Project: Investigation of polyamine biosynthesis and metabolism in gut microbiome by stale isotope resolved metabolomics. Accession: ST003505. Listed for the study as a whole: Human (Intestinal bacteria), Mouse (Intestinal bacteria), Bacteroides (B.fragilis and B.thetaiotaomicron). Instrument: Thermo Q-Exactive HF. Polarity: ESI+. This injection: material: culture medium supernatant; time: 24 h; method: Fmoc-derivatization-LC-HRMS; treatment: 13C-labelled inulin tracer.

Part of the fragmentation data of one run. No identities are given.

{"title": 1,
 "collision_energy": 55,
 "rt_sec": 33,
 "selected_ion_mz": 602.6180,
 "masses": [56.257, 58.212, 138.424, 331.990],
 "heights": [59, 69, 85, 100]}

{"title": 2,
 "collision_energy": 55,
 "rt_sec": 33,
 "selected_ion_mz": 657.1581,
 "masses": [64.975, 70.025, 75.904, 151.922],
 "heights": [84, 100, 85, 90]}

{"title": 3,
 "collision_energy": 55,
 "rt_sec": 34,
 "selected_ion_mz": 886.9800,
 "masses": [87.716, 97.490, 108.018, 197.390],
 "heights": [94, 100, 83, 94]}

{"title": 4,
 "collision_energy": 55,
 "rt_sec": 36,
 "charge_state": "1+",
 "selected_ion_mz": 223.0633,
 "masses": [73.047, 75.027, 79.055, 91.058, 93.070, 141.959, 169.035, 207.031, 209.011, 210.011, 214.984],
 "heights": [36, 4, 4, 57, 12, 4, 7, 6, 100, 17, 6]}

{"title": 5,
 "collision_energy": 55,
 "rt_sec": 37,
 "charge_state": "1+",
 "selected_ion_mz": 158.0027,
 "masses": [55.935, 71.930, 72.938, 78.998, 89.940, 90.948, 97.008, 106.992, 120.024, 125.003, 128.951, 146.961],
 "heights": [33, 3, 16, 30, 3, 7, 100, 21, 3, 50, 6, 3]}

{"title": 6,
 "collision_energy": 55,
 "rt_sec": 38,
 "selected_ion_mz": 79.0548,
 "masses": [50.016, 51.024, 53.039, 55.019, 56.966, 61.012, 63.999, 72.938, 77.039, 79.055],
 "heights": [1, 4, 33, 2, 2, 1, 5, 1, 5, 100]}

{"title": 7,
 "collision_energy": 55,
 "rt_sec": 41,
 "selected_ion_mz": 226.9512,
 "masses": [90.977],
 "heights": [100]}

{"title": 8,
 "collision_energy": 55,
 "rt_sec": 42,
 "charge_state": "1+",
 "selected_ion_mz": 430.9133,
 "masses": [90.977, 158.964],
 "heights": [100, 4]}

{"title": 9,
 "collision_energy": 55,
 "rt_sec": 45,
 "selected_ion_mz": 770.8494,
 "masses": [90.977, 158.964, 226.951],
 "heights": [100, 27, 6]}

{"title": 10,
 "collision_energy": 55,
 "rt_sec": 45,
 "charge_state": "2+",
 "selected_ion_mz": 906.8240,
 "masses": [158.964, 226.951],
 "heights": [100, 86]}

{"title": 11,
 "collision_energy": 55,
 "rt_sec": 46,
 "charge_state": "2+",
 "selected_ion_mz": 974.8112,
 "masses": [158.964, 226.951, 362.926],
 "heights": [99, 100, 5]}

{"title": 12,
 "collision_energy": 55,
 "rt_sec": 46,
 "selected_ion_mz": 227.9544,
 "masses": [90.977],
 "heights": [100]}

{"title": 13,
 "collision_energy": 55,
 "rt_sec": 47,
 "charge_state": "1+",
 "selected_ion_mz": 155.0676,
 "masses": [51.195, 51.337, 51.825, 58.736, 60.193, 71.461, 81.834, 148.227, 151.323],
 "heights": [100, 71, 75, 75, 76, 80, 87, 84, 88]}

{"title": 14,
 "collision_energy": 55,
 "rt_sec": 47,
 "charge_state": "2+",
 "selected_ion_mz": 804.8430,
 "masses": [158.964, 226.951],
 "heights": [100, 82]}

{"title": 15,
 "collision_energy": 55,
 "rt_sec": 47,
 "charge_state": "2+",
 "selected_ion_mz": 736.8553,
 "masses": [158.964, 226.951],
 "heights": [100, 61]}

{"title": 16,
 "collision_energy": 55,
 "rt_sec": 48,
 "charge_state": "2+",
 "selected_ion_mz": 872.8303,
 "masses": [158.964, 226.951, 227.954, 362.925],
 "heights": [95, 100, 3, 4]}

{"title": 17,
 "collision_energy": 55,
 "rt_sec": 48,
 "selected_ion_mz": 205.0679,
 "masses": [69.877, 73.004, 147.823, 149.023, 205.067],
 "heights": [38, 37, 49, 52, 100]}

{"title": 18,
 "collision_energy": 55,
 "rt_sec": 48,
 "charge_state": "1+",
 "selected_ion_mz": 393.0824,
 "masses": [81.903, 119.896, 169.037, 337.994],
 "heights": [74, 72, 77, 100]}

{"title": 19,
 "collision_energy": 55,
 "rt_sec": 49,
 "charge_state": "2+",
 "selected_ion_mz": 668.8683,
 "masses": [158.964, 226.951],
 "heights": [100, 52]}

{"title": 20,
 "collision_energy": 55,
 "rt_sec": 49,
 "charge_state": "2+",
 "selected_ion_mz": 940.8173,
 "masses": [158.964, 226.951, 362.925],
 "heights": [82, 100, 6]}

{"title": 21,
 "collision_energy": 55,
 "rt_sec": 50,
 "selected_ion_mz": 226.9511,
 "masses": [90.977],
 "heights": [100]}

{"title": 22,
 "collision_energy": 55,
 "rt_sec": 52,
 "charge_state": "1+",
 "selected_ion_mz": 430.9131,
 "masses": [90.977, 158.964],
 "heights": [100, 3]}

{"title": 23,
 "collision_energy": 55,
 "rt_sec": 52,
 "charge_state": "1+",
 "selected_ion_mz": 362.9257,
 "masses": [90.977],
 "heights": [100]}

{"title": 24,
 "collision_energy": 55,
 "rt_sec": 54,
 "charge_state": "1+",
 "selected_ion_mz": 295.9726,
 "masses": [90.977, 91.058, 159.998, 225.042, 266.998, 283.031],
 "heights": [5, 9, 100, 3, 9, 7]}

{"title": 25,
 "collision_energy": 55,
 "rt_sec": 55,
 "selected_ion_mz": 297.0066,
 "masses": [73.048, 91.058, 159.998, 161.002, 225.043, 227.022, 266.999, 267.999, 283.030, 284.031],
 "heights": [9, 21, 100, 4, 8, 3, 26, 4, 16, 3]}

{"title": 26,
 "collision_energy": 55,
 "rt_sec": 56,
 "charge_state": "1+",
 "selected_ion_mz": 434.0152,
 "masses": [159.998, 161.001],
 "heights": [100, 4]}

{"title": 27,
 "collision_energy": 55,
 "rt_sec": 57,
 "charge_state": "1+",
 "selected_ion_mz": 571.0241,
 "masses": [159.998],
 "heights": [100]}

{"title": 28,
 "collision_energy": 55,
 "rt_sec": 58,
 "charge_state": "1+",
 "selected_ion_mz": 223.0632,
 "masses": [61.011, 73.047, 75.027, 91.058, 92.057, 93.070, 121.065, 140.995, 165.985, 167.055, 169.035, 171.013, 192.977, 207.032, 209.011, 210.011, 210.992, 214.986, 217.963],
 "heights": [4, 41, 6, 56, 4, 14, 4, 3, 4, 4, 17, 4, 4, 6, 100, 8, 4, 5, 4]}

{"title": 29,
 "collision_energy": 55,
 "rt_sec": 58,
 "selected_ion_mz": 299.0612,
 "masses": [73.048, 91.058, 92.057, 93.055, 129.012, 159.998, 161.002, 162.002, 225.043, 226.043, 227.040, 266.998, 267.998, 268.997, 283.030, 284.030, 285.028, 299.062],
 "heights": [26, 72, 3, 5, 3, 100, 25, 4, 11, 3, 11, 35, 29, 42, 32, 27, 20, 24]}

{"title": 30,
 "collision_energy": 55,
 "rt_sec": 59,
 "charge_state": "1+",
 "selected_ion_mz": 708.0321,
 "masses": [159.998, 161.002],
 "heights": [100, 3]}

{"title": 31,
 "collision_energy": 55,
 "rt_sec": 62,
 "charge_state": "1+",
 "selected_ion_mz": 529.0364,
 "masses": [159.998, 161.002, 273.029, 295.012, 392.027],
 "heights": [100, 4, 3, 3, 4]}

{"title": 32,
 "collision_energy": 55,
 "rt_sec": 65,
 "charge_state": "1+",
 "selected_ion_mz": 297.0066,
 "masses": [73.048, 91.058, 159.998, 225.042, 266.999, 283.030],
 "heights": [9, 13, 100, 6, 18, 15]}

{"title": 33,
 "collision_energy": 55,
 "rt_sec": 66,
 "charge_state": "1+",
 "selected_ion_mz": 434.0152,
 "masses": [159.998],
 "heights": [100]}

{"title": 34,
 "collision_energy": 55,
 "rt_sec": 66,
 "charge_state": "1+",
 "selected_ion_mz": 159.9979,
 "masses": [59.116, 64.840, 116.946, 159.998],
 "heights": [7, 7, 8, 100]}

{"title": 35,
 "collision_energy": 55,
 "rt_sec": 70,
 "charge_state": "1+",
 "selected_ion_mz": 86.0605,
 "masses": [67.055, 68.050, 69.034, 69.071, 86.061],
 "heights": [1, 1, 6, 1, 100]}

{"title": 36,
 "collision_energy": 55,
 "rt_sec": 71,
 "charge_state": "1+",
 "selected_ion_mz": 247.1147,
 "masses": [70.066, 87.045, 104.963, 125.071, 126.074, 133.141, 146.928, 181.097, 182.100, 247.115],
 "heights": [33, 12, 11, 100, 40, 10, 8, 20, 9, 9]}

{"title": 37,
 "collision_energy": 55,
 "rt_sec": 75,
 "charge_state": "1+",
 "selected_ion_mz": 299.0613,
 "masses": [61.034, 73.047, 74.047, 91.058, 93.055, 117.061, 124.931, 145.923, 225.042, 226.042, 227.041, 229.000, 266.998, 267.999, 268.996, 283.031, 284.030, 285.029, 299.061],
 "heights": [3, 49, 4, 100, 9, 4, 4, 4, 10, 10, 8, 7, 64, 54, 68, 51, 42, 43, 33]}

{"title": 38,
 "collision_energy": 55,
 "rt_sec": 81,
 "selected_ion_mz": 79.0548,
 "masses": [51.024, 53.039, 54.043, 55.019, 61.011, 63.999, 77.039, 79.055],
 "heights": [4, 31, 1, 1, 2, 9, 5, 100]}

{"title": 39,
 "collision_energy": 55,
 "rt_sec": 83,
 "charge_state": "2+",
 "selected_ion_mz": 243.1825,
 "masses": [62.061, 81.070, 84.081, 95.086, 102.092, 103.095, 123.117, 128.107, 302.196],
 "heights": [12, 23, 14, 4, 100, 5, 24, 4, 3]}

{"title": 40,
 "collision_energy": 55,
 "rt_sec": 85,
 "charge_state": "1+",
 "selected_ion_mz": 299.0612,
 "masses": [73.047, 91.058, 92.057, 93.055, 163.127, 225.042, 226.043, 227.021, 227.041, 266.999, 267.998, 268.996, 283.029, 284.031, 285.028, 299.061],
 "heights": [42, 100, 7, 7, 4, 18, 10, 6, 6, 35, 48, 63, 32, 43, 43, 28]}
